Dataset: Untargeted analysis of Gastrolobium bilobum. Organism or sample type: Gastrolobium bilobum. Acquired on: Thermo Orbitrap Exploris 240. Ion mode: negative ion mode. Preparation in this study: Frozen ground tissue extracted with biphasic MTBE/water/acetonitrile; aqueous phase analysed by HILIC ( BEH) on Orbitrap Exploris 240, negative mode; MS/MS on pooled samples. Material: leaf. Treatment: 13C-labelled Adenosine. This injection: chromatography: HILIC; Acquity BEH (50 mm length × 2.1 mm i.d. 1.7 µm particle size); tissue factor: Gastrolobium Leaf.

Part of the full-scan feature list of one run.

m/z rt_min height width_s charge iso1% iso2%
255.1601 0.19 3.2e5 1 1 20 -
200.1041 0.19 2.9e5 1 - - -
418.2196 0.19 2.2e5 1 - - -
121.0295 0.19 1.8e5 1 - - -
310.1542 0.19 1.7e5 1 - - -
422.3046 0.19 1.5e5 1 - - -
283.1553 0.19 1.5e5 1 - - -
406.3091 0.19 1.4e5 1 - - -
499.1712 0.19 1.4e5 1 - - -
443.2769 0.19 1.3e5 2 - - -
257.2122 0.19 1.1e5 1 - - -
180.8997 0.19 1.0e5 1 - - -
247.1188 0.19 1.0e5 1 - - -
327.1453 0.19 9.3e4 1 - - -
323.1869 0.19 9.1e4 1 - - -
241.1563 0.19 9.1e4 1 - - -
401.2301 0.19 8.6e4 1 - - -
249.9423 0.19 8.1e4 2 - - -
365.1969 0.19 8.0e4 2 - - -
449.2792 0.19 7.7e4 1 - - -
323.1500 0.19 7.6e4 2 - - -
495.2964 0.19 6.8e4 1 - - -
335.1854 0.19 6.5e4 2 - - -
369.2646 0.19 6.0e4 1 - - -
355.2127 0.19 4.6e4 1 - - -
433.3278 0.19 4.5e5 1 1 27 -
165.0557 0.19 4.4e5 1 - - -
327.1602 0.19 3.4e5 1 1 19 -
476.2979 0.19 2.7e5 1 - - -
427.3429 0.19 2.0e5 1 1 42 -
427.2448 0.19 1.7e5 1 - - -
229.1809 0.19 1.4e5 1 - - -
129.9758 0.19 1.4e5 1 - - -
327.2543 0.19 1.3e5 1 - - -
233.1031 0.19 1.3e5 1 - - -
199.0612 0.19 1.0e5 1 - - -
287.0447 0.19 9.4e4 1 - - -
479.2977 0.19 9.2e4 2 - - -
203.1039 0.19 8.4e4 1 - - -
259.1189 0.19 6.6e4 1 - - -
181.0870 0.19 6.4e4 1 - - -
219.0985 0.19 5.7e5 1 - - -
436.2835 0.19 2.7e5 1 1 26 41
99.0199 0.19 2.6e5 1 - - -
254.1398 0.19 1.8e5 1 - - -
356.1713 0.19 1.5e5 1 - - -
407.1693 0.19 5.9e4 1 - - -
162.9399 0.19 5.5e4 1 - - -
245.0667 0.19 5.1e4 1 - - -
100.9312 0.19 5.1e4 1 - - -
466.1720 0.20 2.0e5 1 1 21 -
407.2532 0.20 1.7e5 1 1 26 -
421.2264 0.20 1.4e5 1 - - -
483.1623 0.20 1.2e5 1 - - -
456.1433 0.20 6.8e4 1 - - -
347.1833 0.20 5.1e4 2 - - -
345.2035 0.20 4.9e4 1 - - -
321.2104 0.20 2.4e5 1 1 17 -
453.2590 0.20 2.0e5 1 - - -
262.1448 0.20 1.1e5 1 - - -
439.1906 0.20 1.1e5 1 - - -
195.0662 0.20 9.9e4 1 - - -
231.0509 0.20 6.7e4 1 - - -
302.1975 0.20 5.0e4 1 - - -
331.1875 0.20 5.9e5 1 1 23 -
313.2385 0.20 4.1e5 2 1 21 -
500.0920 0.20 2.8e5 1 1 24 100
307.1937 0.20 2.0e5 3 - - -
475.0711 0.20 1.7e5 1 - - -
304.1685 0.20 1.6e5 1 - - -
303.1558 0.20 1.5e5 1 - - -
473.0737 0.20 1.4e5 1 - - -
477.2820 0.20 1.1e5 1 - - -
316.1765 0.20 6.2e4 1 - - -
306.1655 0.20 5.1e4 1 - - -
243.0874 0.20 4.9e4 2 - - -
224.0565 0.20 4.7e4 1 - - -
458.2395 0.20 4.7e4 1 - - -
315.2542 0.20 5.1e5 1 1 20 -
183.0047 0.20 3.2e5 1 - - -
135.9710 0.20 2.7e5 1 - - -
382.1849 0.20 1.6e5 1 1 22 -
333.1669 0.20 1.4e5 1 - - -
378.2505 0.20 1.4e5 1 - - -
186.9199 0.20 1.3e5 1 - - -
435.2712 0.20 1.2e5 2 - - -
527.2672 0.20 8.6e4 1 - - -
458.2724 0.20 5.8e4 1 - - -
279.0946 0.21 2.9e5 1 - - -
337.2053 0.21 2.1e5 1 1 22 -
495.2568 0.21 1.8e5 1 1 35 45
239.0562 0.21 1.3e5 1 - - -
51.0315 0.21 1.2e5 1 - - -
98.0248 0.21 8.7e4 1 - - -
319.1515 0.21 7.6e4 1 - - -
259.1551 0.21 6.7e4 1 - - -
270.0732 0.21 6.5e4 1 - - -
216.0989 0.21 2.9e5 1 - - -
153.0194 0.21 2.1e5 1 - - -
134.8947 0.21 1.7e5 3 - - -
420.2354 0.21 1.1e5 1 - - -
332.0221 0.21 9.1e4 1 - - -
207.0775 0.21 7.9e4 1 - - -
393.1968 0.21 7.8e4 1 - - -
321.1694 0.21 5.5e4 3 - - -
343.1767 0.21 4.7e4 2 - - -
312.1249 0.21 4.7e4 1 - - -
235.9968 0.21 5.0e5 1 1 9 35
200.0200 0.21 3.9e5 1 - - -
225.1132 0.21 3.9e5 1 1 14 -
254.1762 0.21 3.3e5 1 1 16 -
279.1636 0.21 3.2e5 1 - - -
117.0193 0.21 3.0e5 1 - - -
259.0030 0.21 2.9e5 1 - - -
57.9757 0.21 2.0e5 1 - - -
478.1723 0.21 1.6e5 1 - - -
213.1132 0.21 1.2e5 2 - - -
155.8741 0.21 1.0e5 1 - - -
345.1321 0.21 9.7e4 1 - - -
72.9931 0.21 9.7e4 1 - - -
364.0102 0.21 8.0e4 1 - - -
377.0700 0.21 8.0e4 1 - - -
327.2909 0.21 7.6e4 1 - - -
115.0037 0.21 7.4e4 1 - - -
299.1865 0.21 4.3e5 1 1 18 -
225.0170 0.21 3.5e5 1 - - -
158.9250 0.21 1.5e5 1 - - -
310.1773 0.21 6.3e4 1 - - -
136.8917 0.21 5.9e4 4 - - -
157.8718 0.21 5.5e4 1 - - -
227.1289 0.22 2.9e5 2 1 15 -
418.2197 0.22 2.1e5 1 1 27 -
381.2315 0.22 1.0e5 1 - - -
380.1564 0.22 9.1e4 1 - - -
290.1246 0.22 9.1e4 1 - - -
434.2145 0.22 7.2e4 1 - - -
285.2436 0.22 3.6e5 1 1 14 -
472.2488 0.22 3.2e5 1 1 28 -
499.3277 0.22 1.6e5 1 1 30 -
455.2588 0.22 1.1e5 1 - - -
409.2526 0.22 9.4e4 1 - - -
329.2335 0.22 5.5e5 1 1 16 -
364.1615 0.22 4.0e5 1 1 15 -
267.1603 0.22 3.3e5 1 1 12 -
270.2075 0.22 1.5e5 1 - - -
308.1213 0.22 1.3e5 1 - - -
337.1424 0.22 1.0e5 1 - - -
207.9186 0.22 9.4e4 4 - - -
181.0256 0.22 6.9e4 1 - - -
349.8670 0.22 5.0e4 2 - - -
201.1497 0.22 1.2e5 1 - - -
497.3115 0.22 8.9e4 1 - - -
392.2290 0.22 6.3e4 1 - - -
155.8657 0.22 5.8e4 3 - - -
223.0976 0.22 5.1e4 2 - - -
146.9660 0.23 5.0e5 2 - - -
349.2095 0.23 2.1e5 1 - - -
115.0150 0.23 2.1e5 1 - - -
366.1996 0.23 1.8e5 1 - - -
141.0921 0.23 1.8e5 1 - - -
199.0976 0.23 1.7e5 2 - - -
353.2006 0.23 1.5e5 1 - - -
343.2139 0.23 1.2e5 1 - - -
455.1897 0.23 1.2e5 1 - - -
287.2228 0.23 1.1e5 2 1 24 -
159.0662 0.23 1.1e5 1 - - -
293.1757 0.23 8.9e4 2 - - -
424.1191 0.23 7.2e4 1 - - -
213.8798 0.23 6.7e4 2 - - -
317.0665 0.23 6.7e4 1 - - -
283.1188 0.23 6.4e4 1 - - -
426.1746 0.23 5.5e4 1 - - -
390.2135 0.23 5.1e4 2 - - -
417.1958 0.23 4.6e4 1 - - -
406.2083 0.23 4.6e4 1 - - -
404.1928 0.23 4.8e5 1 1 24 -
274.0933 0.23 3.0e5 1 - - -
257.1031 0.23 2.6e5 1 - - -
256.1920 0.23 2.0e5 1 1 13 -
327.2178 0.23 1.9e5 2 1 20 -
362.1720 0.23 1.4e5 1 - - -
306.1197 0.23 1.1e5 1 - - -
441.1223 0.23 1.0e5 1 - - -
363.1787 0.23 8.8e4 1 - - -
306.1561 0.23 8.6e4 1 - - -
474.2345 0.23 7.8e4 1 - - -
201.8021 0.23 5.4e4 2 - - -
316.1400 0.23 5.4e4 1 - - -
256.1555 0.23 6.2e5 1 1 12 -
253.1446 0.23 5.5e5 1 1 14 -
171.1027 0.23 3.4e5 1 1 8 -
297.1345 0.23 1.7e5 1 - - -
282.1712 0.23 1.4e5 1 - - -
392.1564 0.23 8.3e4 1 - - -
183.0662 0.23 7.1e4 1 - - -
399.2751 0.23 6.6e4 1 - - -
231.1238 0.23 5.3e4 1 - - -
515.2131 0.23 2.0e5 1 - - -
427.1612 0.23 1.6e5 1 - - -
385.1140 0.23 1.5e5 1 - - -
